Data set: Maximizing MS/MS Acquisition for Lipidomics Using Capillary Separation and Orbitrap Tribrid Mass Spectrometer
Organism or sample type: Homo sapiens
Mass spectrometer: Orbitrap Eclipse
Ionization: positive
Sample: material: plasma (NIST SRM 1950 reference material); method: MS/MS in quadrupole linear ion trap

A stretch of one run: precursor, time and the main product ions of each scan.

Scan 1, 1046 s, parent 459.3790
strong (>30%): 74.0691 403.2071 459.3790
medium (5-30%): 149.0811 167.0390 221.0690 225.0020 239.1120 299.0070 381.3990

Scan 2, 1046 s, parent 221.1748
strong (>30%): 73.0321
medium (5-30%): 56.9071 81.0410 95.0161 137.0490 143.0170 161.0230 164.9700 179.0981 193.0880

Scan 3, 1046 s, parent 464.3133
strong (>30%): 202.0611 340.3361 360.9141 397.4520 431.0360
medium (5-30%): 123.1021 154.9461 283.2090 359.0510 446.2240

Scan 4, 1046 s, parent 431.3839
strong (>30%): 81.0260 83.0261 95.1151 119.1160 120.9930 133.1430 339.2560 361.0370 375.2510 413.3101

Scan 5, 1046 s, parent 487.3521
strong (>30%): 102.1380
medium (5-30%): 85.0980 131.0360 146.9041 339.3620 341.2910 346.3600 469.3980
weak (<5%): 83.0910 129.0560

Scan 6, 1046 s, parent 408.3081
strong (>30%): 81.0160 94.0861 95.0871 229.0120 250.1130 251.1220 252.2330 354.1900
medium (5-30%): 81.9880 271.9930

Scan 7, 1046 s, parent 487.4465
strong (>30%): 73.9970 85.1150 103.1300 119.0430 146.9400 337.1990 347.3411 470.4990
medium (5-30%): 131.1240 453.3590

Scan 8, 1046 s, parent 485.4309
strong (>30%): 100.1011
medium (5-30%): 83.0780 102.0680 184.1291 202.0780 342.2991 343.3690 344.3260 467.3130
weak (<5%): 284.2790

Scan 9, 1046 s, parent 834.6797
strong (>30%): 184.0300 449.4120
medium (5-30%): 221.1950 250.1701 524.3661 526.0580 552.8350 553.3721 580.1071 834.6860

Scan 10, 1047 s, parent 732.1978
strong (>30%): 184.0211 195.1790
medium (5-30%): 86.0500 108.9820 135.1730 383.0851 549.4371 673.4870 715.0261
weak (<5%): 94.9601

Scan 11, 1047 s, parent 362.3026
strong (>30%): 56.8980 123.0640 148.9540 250.9720 307.1480
medium (5-30%): 81.0851 95.0031 138.9650 143.0210 202.0240

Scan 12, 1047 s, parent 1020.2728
strong (>30%): 367.0611 384.8730 426.7071 465.2830 545.8100 561.6841 570.0090 588.0060 630.1040 648.0990
